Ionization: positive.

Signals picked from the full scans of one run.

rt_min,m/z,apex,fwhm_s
13.50,145.955,2.0e1,6
13.50,101.507,1.1e1,12
13.51,473.260,1.7e1,7
13.52,313.903,1.1e1,6
13.53,182.962,3.1e1,5
13.53,531.254,1.1e1,3
13.54,284.913,1.8e1,6
13.54,101.011,1.1e1,5
13.55,291.609,1.2e1,6
13.56,417.227,9.3e0,6
13.57,158.963,2.2e1,4
13.57,102.129,1.0e1,3
13.58,110.019,2.1e1,12
13.58,578.200,1.0e1,3
13.59,491.271,2.6e1,2
13.59,540.201,2.0e1,5
13.59,509.288,1.5e1,4
13.59,256.911,1.4e1,3
13.60,337.274,2.9e1,7
13.61,531.273,1.6e1,7
13.61,182.966,3.4e1,9
13.62,142.989,2.1e1,15
13.63,483.262,4.5e1,3
13.63,302.975,3.7e1,9
13.64,223.987,2.5e1,7
13.65,527.241,1.4e1,8
13.65,263.235,9.1e0,4
13.66,243.884,5.0e1,8
13.66,541.179,3.7e1,10
13.66,241.888,1.8e1,5
13.67,302.979,3.7e1,8
13.67,100.011,1.8e1,8
13.67,538.180,1.1e1,5
13.67,101.010,1.0e1,6
13.67,483.270,4.1e1,4
13.67,270.093,3.4e1,10
13.67,313.256,1.9e1,3
13.67,537.193,1.8e1,7
13.67,114.015,1.0e1,10
13.67,417.247,1.0e1,5
13.68,284.913,2.2e1,9
13.68,117.961,1.4e1,8
13.68,607.181,1.0e1,5
13.68,178.997,9.1e0,4
13.69,290.606,2.5e1,9
13.71,113.962,1.6e1,13
13.71,304.973,1.3e1,6
13.72,158.964,2.2e1,5
13.72,138.975,1.2e1,5
13.74,141.985,3.3e1,3
13.74,186.976,3.1e1,4
13.74,182.963,2.8e1,8
13.74,223.990,2.1e1,4
13.74,417.232,1.4e1,4
13.75,145.954,2.1e1,15
13.78,138.980,1.5e1,3
13.78,128.952,1.0e1,7
13.80,165.986,1.6e1,6
13.81,156.994,1.6e1,4
13.83,243.886,4.2e1,8
13.83,337.268,1.7e1,7
13.83,293.891,9.1e0,3
13.83,125.963,9.1e0,5
13.84,138.977,1.3e1,4
13.85,112.516,3.7e1,36
13.85,186.986,3.0e1,2
13.85,244.886,9.1e0,8
13.88,140.997,4.3e1,19
13.88,223.988,2.0e1,4
13.89,165.989,1.8e1,17
13.89,417.233,1.1e1,5
13.89,422.364,8.5e0,4
13.90,144.987,1.3e1,5
13.90,125.972,1.3e1,4
13.92,115.965,3.1e1,35
13.92,101.069,2.6e1,7
13.92,142.994,2.4e1,5
13.93,149.024,1.2e1,4
13.93,594.582,9.1e0,5
13.94,141.984,4.0e1,7
13.94,145.954,2.3e1,3
13.94,100.955,1.3e1,6
13.95,241.887,2.2e1,7
13.95,101.505,1.4e1,11
13.95,137.970,1.0e1,5
13.96,144.987,1.3e1,5
13.97,570.465,9.1e0,6
13.98,284.914,1.7e1,7
13.98,153.965,8.5e0,6
13.99,223.988,2.1e1,6
14.00,112.517,3.2e1,6
14.00,594.589,8.1e0,4
14.01,245.881,2.1e1,12
14.01,117.958,1.2e1,4
14.02,578.568,1.0e1,3
14.03,110.017,2.1e1,7
14.03,241.885,1.8e1,9
14.04,144.980,1.5e1,6
14.04,149.023,1.0e1,5
14.05,158.962,2.2e1,8
